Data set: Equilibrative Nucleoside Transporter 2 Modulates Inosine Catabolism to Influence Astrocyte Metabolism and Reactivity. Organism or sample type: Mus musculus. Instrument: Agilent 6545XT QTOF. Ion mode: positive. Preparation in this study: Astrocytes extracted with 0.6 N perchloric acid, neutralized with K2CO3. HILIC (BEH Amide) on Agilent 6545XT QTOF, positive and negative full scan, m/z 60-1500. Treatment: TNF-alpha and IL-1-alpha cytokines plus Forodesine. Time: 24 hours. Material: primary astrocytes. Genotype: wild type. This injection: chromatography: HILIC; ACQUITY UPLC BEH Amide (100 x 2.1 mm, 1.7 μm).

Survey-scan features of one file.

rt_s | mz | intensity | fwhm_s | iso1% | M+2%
391 | 139.095 | 2.9e2 | 6 | - | -
392 | 100.076 | 8.1e2 | 8 | - | -
392 | 125.071 | 4.8e2 | 4 | - | -
392 | 165.054 | 3.6e2 | 8 | - | -
392 | 113.046 | 5.0e2 | 18 | - | -
393 | 107.086 | 3.3e2 | 16 | - | -
393 | 171.149 | 1.4e3 | 7 | - | -
393 | 153.091 | 4.6e2 | 312 | - | -
394 | 96.080 | 7.0e2 | 169 | - | -
394 | 180.998 | 3.3e2 | 9 | - | -
394 | 123.117 | 2.7e2 | 8 | - | -
394 | 250.987 | 3.4e2 | 24 | - | -
394 | 90.935 | 3.2e2 | 5 | - | -
395 | 240.170 | 3.3e2 | 5 | - | -
395 | 109.064 | 5.5e2 | 4 | - | -
395 | 147.169 | 3.6e2 | 10 | - | -
395 | 157.169 | 3.3e2 | 10 | - | -
395 | 99.100 | 2.7e2 | 3 | - | -
397 | 121.040 | 3.5e2 | 6 | - | -
397 | 123.055 | 3.4e2 | 21 | - | -
398 | 337.141 | 3.3e2 | 7 | - | -
398 | 425.362 | 3.3e2 | 10 | - | -
398 | 359.124 | 3.2e2 | 6 | - | -
398 | 125.071 | 3.7e2 | 23 | - | -
399 | 165.054 | 3.5e2 | 4 | - | -
399 | 85.065 | 2.9e2 | 5 | - | -
399 | 137.097 | 3.8e2 | 9 | - | -
399 | 113.115 | 2.6e2 | 6 | - | -
400 | 200.095 | 1.0e3 | 72 | - | -
400 | 111.044 | 3.0e2 | 8 | - | -
400 | 434.261 | 7.0e2 | 8 | - | -
400 | 129.102 | 5.9e2 | 17 | - | -
400 | 95.061 | 2.6e2 | 5 | - | -
402 | 127.075 | 3.8e2 | 11 | - | -
402 | 90.935 | 3.1e2 | 4 | - | -
404 | 143.154 | 3.4e2 | 15 | - | -
404 | 157.169 | 3.1e2 | 5 | - | -
405 | 55.054 | 5.1e2 | 60 | - | -
405 | 142.032 | 5.0e2 | 19 | - | -
405 | 112.076 | 4.3e2 | 53 | - | -
405 | 164.929 | 3.5e2 | 25 | - | -
405 | 262.177 | 1.0e3 | 22 | - | -
406 | 98.975 | 5.7e2 | 144 | - | -
406 | 205.035 | 2.4e2 | 5 | - | -
407 | 115.123 | 1.4e3 | 129 | - | -
407 | 227.186 | 3.9e2 | 4 | - | -
407 | 130.142 | 5.9e2 | 49 | - | -
407 | 109.064 | 4.2e2 | 16 | - | -
407 | 263.171 | 3.9e2 | 18 | - | -
407 | 121.040 | 3.2e2 | 5 | - | -
408 | 218.859 | 3.6e2 | 34 | - | -
408 | 172.181 | 2.8e2 | 4 | - | -
408 | 90.935 | 3.1e2 | 3 | - | -
408 | 113.115 | 3.0e2 | 4 | - | -
409 | 100.076 | 1.2e3 | 8 | - | -
409 | 244.148 | 5.4e2 | 19 | - | -
409 | 117.103 | 1.0e3 | 6 | - | -
410 | 160.901 | 1.3e3 | 118 | - | -
410 | 95.060 | 3.3e2 | 5 | - | -
410 | 123.055 | 2.7e2 | 3 | - | -
410 | 107.086 | 3.6e2 | 5 | - | -
410 | 427.376 | 2.9e2 | 2 | - | -
412 | 230.131 | 3.0e2 | 6 | - | -
412 | 157.169 | 2.6e2 | 3 | - | -
412 | 325.161 | 5.4e2 | 7 | - | -
412 | 291.184 | 2.6e2 | 9 | - | -
413 | 124.086 | 3.5e2 | 15 | - | -
413 | 203.223 | 1.1e3 | 85 | - | -
413 | 128.126 | 3.5e2 | 22 | - | -
414 | 139.094 | 3.8e2 | 5 | - | -
414 | 125.096 | 3.4e2 | 3 | - | -
414 | 85.065 | 3.8e2 | 7 | - | -
414 | 147.169 | 3.8e2 | 28 | - | -
414 | 262.128 | 3.0e2 | 6 | - | -
415 | 199.132 | 4.0e2 | 7 | - | -
415 | 429.240 | 2.9e2 | 8 | - | -
415 | 198.197 | 8.0e2 | 125 | - | -
415 | 113.115 | 3.5e2 | 4 | - | -
415 | 172.181 | 3.3e2 | 5 | - | -
415 | 115.076 | 3.1e2 | 4 | - | -
416 | 82.065 | 8.6e2 | 123 | - | -
416 | 176.875 | 4.3e2 | 56 | - | -
417 | 187.144 | 6.0e2 | 10 | - | -
418 | 119.087 | 3.5e2 | 27 | - | -
418 | 110.096 | 8.3e2 | 88 | - | -
418 | 196.877 | 2.9e2 | 4 | - | -
419 | 463.317 | 3.3e2 | 9 | - | -
419 | 99.099 | 3.3e2 | 22 | - | -
419 | 121.040 | 2.9e2 | 5 | - | -
419 | 179.128 | 2.9e2 | 4 | - | -
421 | 139.075 | 5.4e2 | 133 | - | -
421 | 107.086 | 3.2e2 | 8 | - | -
422 | 124.086 | 3.4e2 | 6 | - | -
422 | 152.070 | 5.3e2 | 52 | - | -
422 | 143.154 | 4.1e2 | 53 | - | -
422 | 205.035 | 3.2e2 | 4 | - | -
422 | 121.064 | 2.7e2 | 8 | - | -
423 | 139.095 | 2.9e2 | 3 | - | -
423 | 172.181 | 4.2e2 | 11 | - | -
424 | 109.064 | 3.9e2 | 6 | - | -
424 | 725.003 | 3.7e2 | 4 | 112 | -
424 | 427.376 | 3.2e2 | 11 | - | -
424 | 251.982 | 2.9e2 | 8 | - | -
425 | 111.080 | 6.0e2 | 32 | - | -
425 | 130.123 | 3.2e2 | 4 | - | -
425 | 111.044 | 3.0e2 | 5 | - | -
426 | 158.118 | 5.0e2 | 5 | - | -
426 | 237.195 | 2.8e2 | 4 | - | -
426 | 164.929 | 3.3e2 | 13 | - | -
426 | 139.094 | 3.1e2 | 4 | - | -
427 | 159.168 | 7.6e2 | 92 | - | -
427 | 176.147 | 2.5e2 | 6 | - | -
428 | 274.212 | 4.4e2 | 9 | - | -
428 | 239.114 | 5.0e2 | 10 | - | -
428 | 463.317 | 3.4e2 | 8 | - | -
428 | 212.095 | 2.9e2 | 10 | - | -
429 | 125.071 | 3.9e2 | 33 | - | -
430 | 111.080 | 5.1e2 | 35 | - | -
430 | 180.998 | 3.5e2 | 13 | - | -
430 | 128.125 | 2.9e2 | 5 | - | -
430 | 337.141 | 2.8e2 | 6 | - | -
431 | 152.070 | 3.4e2 | 5 | - | -
431 | 121.040 | 3.0e2 | 4 | - | -
431 | 123.055 | 3.0e2 | 3 | - | -
431 | 109.064 | 4.9e2 | 6 | - | -
432 | 73.085 | 3.5e2 | 25 | - | -
432 | 183.102 | 2.7e2 | 4 | - | -
433 | 726.509 | 1.3e3 | 4 | - | -
433 | 726.221 | 1.1e3 | 3 | - | -
433 | 726.365 | 1.1e3 | 4 | - | -
433 | 156.139 | 3.7e2 | 10 | - | -
433 | 1016.306 | 3.5e2 | 3 | - | -
434 | 726.651 | 1.0e3 | 4 | - | -
434 | 847.256 | 8.0e2 | 4 | 85 | -
434 | 635.693 | 6.2e2 | 5 | - | -
434 | 1016.705 | 6.0e2 | 3 | - | -
434 | 1016.906 | 5.5e2 | 3 | - | -
434 | 847.089 | 4.8e2 | 3 | 168 | -
434 | 635.570 | 4.3e2 | 2 | - | -
434 | 1016.505 | 4.2e2 | 3 | - | -
434 | 463.317 | 3.1e2 | 5 | - | -
434 | 281.048 | 2.7e2 | 7 | - | -
434 | 726.075 | 6.2e2 | 3 | - | -
434 | 726.794 | 6.2e2 | 3 | - | -
434 | 635.820 | 3.8e2 | 3 | - | -
434 | 107.086 | 3.7e2 | 11 | - | -
436 | 155.070 | 4.3e2 | 99 | - | -
436 | 195.138 | 3.2e2 | 19 | - | -
437 | 121.064 | 3.0e2 | 3 | - | -
438 | 216.226 | 1.3e3 | 153 | - | -
438 | 176.875 | 3.2e2 | 6 | - | -
439 | 119.087 | 4.0e2 | 5 | - | -
439 | 172.181 | 3.2e2 | 7 | - | -
439 | 129.102 | 3.5e2 | 20 | - | -
440 | 299.207 | 8.7e2 | 8 | - | -
440 | 137.097 | 3.0e2 | 6 | - | -
441 | 84.045 | 3.9e2 | 18 | - | -
441 | 251.982 | 3.8e2 | 18 | - | -
441 | 250.987 | 3.9e2 | 32 | - | -
441 | 447.344 | 3.0e2 | 4 | - | -
442 | 101.060 | 4.3e2 | 201 | - | -
442 | 320.874 | 2.6e2 | 3 | - | -
443 | 182.081 | 3.0e2 | 13 | - | -
443 | 121.040 | 2.6e2 | 11 | - | -
444 | 128.070 | 4.2e2 | 54 | - | -
444 | 142.142 | 3.5e2 | 16 | - | -
444 | 138.066 | 7.9e2 | 80 | - | -
444 | 128.126 | 3.7e2 | 9 | - | -
445 | 139.051 | 6.0e2 | 101 | - | -
445 | 165.054 | 3.5e2 | 8 | - | -
445 | 429.240 | 2.4e2 | 5 | - | -
445 | 152.070 | 3.3e2 | 14 | - | -
446 | 55.054 | 4.9e2 | 28 | - | -
446 | 105.954 | 3.9e2 | 18 | - | -
446 | 115.076 | 3.7e2 | 29 | - | -
446 | 147.169 | 3.6e2 | 11 | - | -
446 | 988.111 | 8.0e2 | 4 | - | -
446 | 119.087 | 3.3e2 | 11 | - | -
446 | 202.106 | 2.9e2 | 3 | - | -
447 | 706.370 | 1.3e3 | 3 | - | -
447 | 988.312 | 8.2e2 | 4 | - | -
447 | 988.512 | 8.1e2 | 3 | - | -
447 | 823.427 | 8.1e2 | 4 | 123 | -
447 | 823.929 | 7.5e2 | 4 | - | -
447 | 706.083 | 1.4e3 | 4 | - | -
447 | 706.226 | 1.3e3 | 4 | - | -
447 | 618.075 | 1.3e3 | 4 | - | -
447 | 823.595 | 1.3e3 | 3 | - | -
447 | 618.201 | 1.2e3 | 3 | - | -
447 | 617.949 | 1.2e3 | 4 | - | -
447 | 705.939 | 1.0e3 | 4 | - | -
447 | 617.824 | 7.9e2 | 3 | 76 | -
447 | 987.911 | 7.8e2 | 3 | - | -
447 | 705.797 | 6.9e2 | 2 | - | -
447 | 706.655 | 4.1e2 | 2 | - | -
447 | 618.449 | 3.9e2 | 3 | - | -
447 | 823.261 | 3.2e2 | 2 | - | -
448 | 706.514 | 6.1e2 | 3 | - | -
448 | 85.066 | 3.1e2 | 5 | - | -
448 | 180.904 | 3.1e2 | 4 | - | -
448 | 127.075 | 4.9e2 | 89 | - | -
448 | 425.362 | 3.6e2 | 23 | - | -
448 | 121.064 | 2.9e2 | 9 | - | -
449 | 99.099 | 2.3e2 | 3 | - | -
449 | 156.139 | 4.2e2 | 8 | - | -
450 | 164.929 | 3.0e2 | 6 | - | -
451 | 84.045 | 3.4e2 | 6 | - | -
451 | 123.117 | 2.8e2 | 4 | - | -
451 | 437.097 | 4.7e2 | 80 | - | -
451 | 157.169 | 2.6e2 | 4 | - | -
452 | 124.076 | 4.9e2 | 22 | - | -
452 | 124.085 | 3.0e2 | 3 | - | -
452 | 250.987 | 3.6e2 | 4 | - | -
453 | 483.273 | 3.0e2 | 5 | - | -
453 | 116.071 | 3.7e2 | 4 | - | -
454 | 79.054 | 4.3e2 | 90 | - | -
455 | 413.265 | 3.1e2 | 3 | - | -
455 | 375.097 | 4.0e2 | 22 | - | -
456 | 482.270 | 1.2e3 | 10 | - | -
456 | 140.126 | 3.6e2 | 4 | - | -
456 | 156.961 | 3.3e2 | 7 | - | -
456 | 624.317 | 1.0e3 | 4 | - | -
457 | 720.931 | 9.6e2 | 3 | - | -
457 | 841.086 | 9.6e2 | 3 | 85 | -
457 | 721.361 | 8.4e2 | 3 | - | -
457 | 712.788 | 7.2e2 | 4 | - | -
457 | 1005.493 | 7.0e2 | 3 | - | -
457 | 715.500 | 6.6e2 | 4 | 61 | -
457 | 831.416 | 6.4e2 | 3 | - | -
457 | 736.356 | 5.8e2 | 2 | - | -
457 | 623.818 | 5.2e2 | 4 | - | -
457 | 1005.896 | 5.1e2 | 2 | - | -
457 | 1030.494 | 5.0e2 | 2 | - | -
457 | 724.503 | 4.4e2 | 3 | - | -
457 | 1014.099 | 4.1e2 | 3 | - | -
457 | 425.362 | 3.9e2 | 12 | - | -
457 | 1013.697 | 3.8e2 | 3 | - | -
457 | 718.498 | 3.7e2 | 3 | - | -
457 | 845.586 | 3.6e2 | 2 | - | -
457 | 1013.295 | 3.5e2 | 3 | - | -
457 | 1001.295 | 1.3e3 | 3 | 92 | -
457 | 713.504 | 1.2e3 | 3 | - | -
457 | 1001.497 | 1.2e3 | 3 | 82 | -
457 | 1001.094 | 1.2e3 | 3 | 76 | -
457 | 721.074 | 1.1e3 | 3 | - | -
457 | 721.218 | 1.1e3 | 3 | - | -
457 | 1241.375 | 1.1e3 | 3 | 145 | -
457 | 621.944 | 1.0e3 | 3 | - | -
457 | 1000.894 | 9.4e2 | 3 | 80 | 61
457 | 715.357 | 9.4e2 | 2 | 56 | -
457 | 1001.697 | 8.9e2 | 3 | 90 | -
457 | 735.783 | 8.6e2 | 2 | - | -
457 | 832.420 | 8.3e2 | 3 | - | -
457 | 721.503 | 8.3e2 | 3 | - | -
457 | 736.214 | 7.9e2 | 2 | - | -
457 | 736.071 | 7.8e2 | 3 | - | -
457 | 713.647 | 7.8e2 | 3 | - | -
457 | 735.927 | 7.6e2 | 3 | - | -
457 | 1030.295 | 7.6e2 | 3 | - | -
457 | 858.247 | 7.4e2 | 3 | 139 | -
457 | 1030.093 | 7.3e2 | 3 | - | -
457 | 1005.695 | 7.0e2 | 2 | - | -
457 | 1029.895 | 6.7e2 | 3 | - | -
457 | 716.072 | 6.6e2 | 3 | - | -
457 | 715.214 | 6.5e2 | 2 | - | -
457 | 845.252 | 6.5e2 | 3 | - | -
457 | 715.644 | 6.4e2 | 3 | - | -
457 | 724.932 | 6.2e2 | 2 | - | -
457 | 724.646 | 6.0e2 | 3 | - | -
457 | 724.791 | 6.0e2 | 4 | - | -
457 | 713.790 | 5.9e2 | 3 | - | -
457 | 1029.692 | 5.8e2 | 2 | - | -
457 | 1013.899 | 5.2e2 | 3 | - | -
457 | 858.079 | 5.0e2 | 2 | 209 | -
457 | 718.641 | 5.0e2 | 3 | - | -
457 | 1013.498 | 4.9e2 | 3 | - | -
457 | 1006.099 | 4.7e2 | 2 | - | -
457 | 626.940 | 4.7e2 | 4 | - | -
457 | 724.359 | 4.6e2 | 4 | - | -
457 | 835.415 | 4.5e2 | 3 | - | -
457 | 624.567 | 4.3e2 | 3 | - | -
457 | 715.789 | 4.1e2 | 2 | - | -
457 | 1009.098 | 4.1e2 | 2 | - | -
457 | 1241.123 | 4.0e2 | 2 | - | -
457 | 871.577 | 3.9e2 | 2 | - | -
457 | 1034.893 | 3.7e2 | 2 | - | -
457 | 1246.868 | 3.2e2 | 2 | - | -
458 | 623.942 | 1.1e3 | 5 | 66 | -
458 | 834.414 | 7.1e2 | 3 | 89 | -
458 | 834.580 | 6.6e2 | 3 | - | -
458 | 840.919 | 6.2e2 | 3 | 209 | -
458 | 1014.298 | 5.5e2 | 2 | - | -
458 | 715.932 | 5.2e2 | 2 | - | -
458 | 1005.294 | 5.2e2 | 2 | - | -
458 | 834.915 | 4.7e2 | 2 | 95 | -
458 | 1009.498 | 4.1e2 | 2 | - | -
458 | 862.415 | 4.0e2 | 2 | - | -
458 | 235.060 | 3.8e2 | 8 | - | -
458 | 730.794 | 3.7e2 | 2 | - | -
458 | 727.224 | 2.6e2 | 2 | - | -
458 | 716.218 | 5.8e2 | 4 | - | -
458 | 844.749 | 4.9e2 | 2 | 91 | -
458 | 115.076 | 3.7e2 | 16 | - | -
458 | 137.097 | 2.7e2 | 7 | - | -
459 | 81.913 | 7.1e2 | 51 | - | -
459 | 281.048 | 4.5e2 | 35 | - | -
459 | 421.328 | 3.9e2 | 51 | - | -
459 | 182.081 | 3.5e2 | 7 | - | -
459 | 337.142 | 2.7e2 | 5 | - | -
460 | 195.138 | 3.2e2 | 5 | - | -
460 | 105.954 | 2.5e2 | 5 | - | -
461 | 142.142 | 3.3e2 | 5 | - | -
461 | 121.040 | 3.3e2 | 9 | - | -
461 | 119.087 | 2.7e2 | 3 | - | -
461 | 129.102 | 4.3e2 | 13 | - | -
463 | 152.070 | 3.6e2 | 22 | - | -
463 | 108.080 | 2.8e2 | 10 | - | -
463 | 99.100 | 2.7e2 | 5 | - | -
463 | 156.139 | 4.0e2 | 10 | - | -
463 | 125.071 | 3.5e2 | 3 | - | -
464 | 139.094 | 2.5e2 | 2 | - | -
464 | 712.506 | 8.0e2 | 4 | - | -
464 | 155.070 | 4.8e2 | 54 | - | -
464 | 195.138 | 3.3e2 | 4 | - | -
464 | 337.141 | 3.0e2 | 4 | - | -
465 | 712.364 | 1.1e3 | 4 | - | -
465 | 712.220 | 1.0e3 | 4 | - | -
465 | 712.075 | 9.5e2 | 3 | - | -
465 | 830.752 | 4.4e2 | 2 | - | -
465 | 831.088 | 3.1e2 | 2 | - | -
465 | 623.319 | 5.9e2 | 2 | - | -
465 | 112.076 | 3.6e2 | 28 | - | -
465 | 119.088 | 3.0e2 | 2 | - | -
465 | 147.169 | 2.6e2 | 3 | - | -
466 | 429.240 | 2.6e2 | 3 | - | -
466 | 100.076 | 4.4e2 | 51 | - | -
466 | 164.929 | 2.6e2 | 5 | - | -
467 | 55.054 | 3.9e2 | 22 | - | -
468 | 183.102 | 3.3e2 | 2 | - | -
468 | 123.116 | 2.6e2 | 4 | - | -
469 | 84.045 | 3.9e2 | 11 | - | -
469 | 116.071 | 3.9e2 | 15 | - | -
469 | 142.122 | 3.2e2 | 3 | - | -
469 | 157.169 | 2.7e2 | 5 | - | -
469 | 119.087 | 3.0e2 | 3 | - | -
470 | 73.085 | 3.5e2 | 11 | - | -
470 | 108.044 | 3.2e2 | 8 | - | -
471 | 111.080 | 4.5e2 | 7 | - | -
471 | 165.054 | 2.6e2 | 4 | - | -
472 | 124.076 | 4.5e2 | 10 | - | -
472 | 425.362 | 2.9e2 | 12 | - | -
474 | 95.060 | 2.6e2 | 3 | - | -
474 | 125.071 | 4.1e2 | 15 | - | -
474 | 123.055 | 3.1e2 | 6 | - | -
475 | 121.064 | 2.9e2 | 9 | - | -
475 | 137.097 | 2.8e2 | 7 | - | -
476 | 129.102 | 3.8e2 | 38 | - | -
476 | 183.102 | 3.9e2 | 5 | - | -
478 | 111.044 | 3.0e2 | 9 | - | -
478 | 857.169 | 2.9e2 | 3 | - | -
478 | 108.080 | 3.6e2 | 6 | - | -
478 | 116.071 | 3.3e2 | 4 | - | -
478 | 195.138 | 2.7e2 | 11 | - | -
479 | 109.064 | 4.5e2 | 2 | - | -
480 | 709.933 | 2.6e2 | 4 | - | -
480 | 413.265 | 2.5e2 | 3 | - | -
481 | 147.169 | 3.3e2 | 11 | - | -
481 | 779.975 | 5.6e2 | 22 | - | -
481 | 1071.711 | 5.2e2 | 25 | - | -
482 | 952.298 | 8.2e2 | 18 | - | -
482 | 714.977 | 3.9e2 | 7 | - | -
482 | 142.142 | 2.3e2 | 4 | - | -
482 | 337.141 | 2.8e2 | 3 | - | -
483 | 391.284 | 3.0e2 | 4 | - | -
483 | 779.428 | 1.3e3 | 15 | - | -
483 | 779.793 | 1.2e3 | 19 | - | -
483 | 779.244 | 4.7e2 | 13 | - | -
483 | 952.855 | 1.1e3 | 20 | - | -
483 | 714.644 | 9.4e2 | 19 | - | -
483 | 953.188 | 2.5e2 | 4 | - | -
484 | 857.571 | 7.3e2 | 17 | - | -
484 | 955.187 | 6.4e2 | 17 | - | -
484 | 857.168 | 4.9e2 | 13 | - | -
484 | 781.428 | 3.9e2 | 4 | - | -
485 | 954.964 | 6.6e2 | 15 | - | -
485 | 955.298 | 4.6e2 | 15 | - | -
485 | 781.702 | 4.4e2 | 3 | - | -
485 | 156.961 | 3.5e2 | 3 | - | -
485 | 182.081 | 2.9e2 | 3 | - | -
485 | 714.727 | 9.9e2 | 11 | - | -
485 | 714.477 | 6.4e2 | 19 | - | -
485 | 1071.334 | 4.5e2 | 18 | - | -
485 | 251.982 | 3.4e2 | 30 | - | -
485 | 235.060 | 3.1e2 | 6 | - | -
486 | 194.117 | 9.8e2 | 369 | - | -
486 | 857.671 | 6.6e2 | 23 | - | -
486 | 195.122 | 4.2e2 | 6 | - | -
486 | 1071.208 | 3.4e2 | 7 | - | -
486 | 857.472 | 8.2e2 | 19 | - | -
486 | 1071.585 | 6.0e2 | 17 | - | -
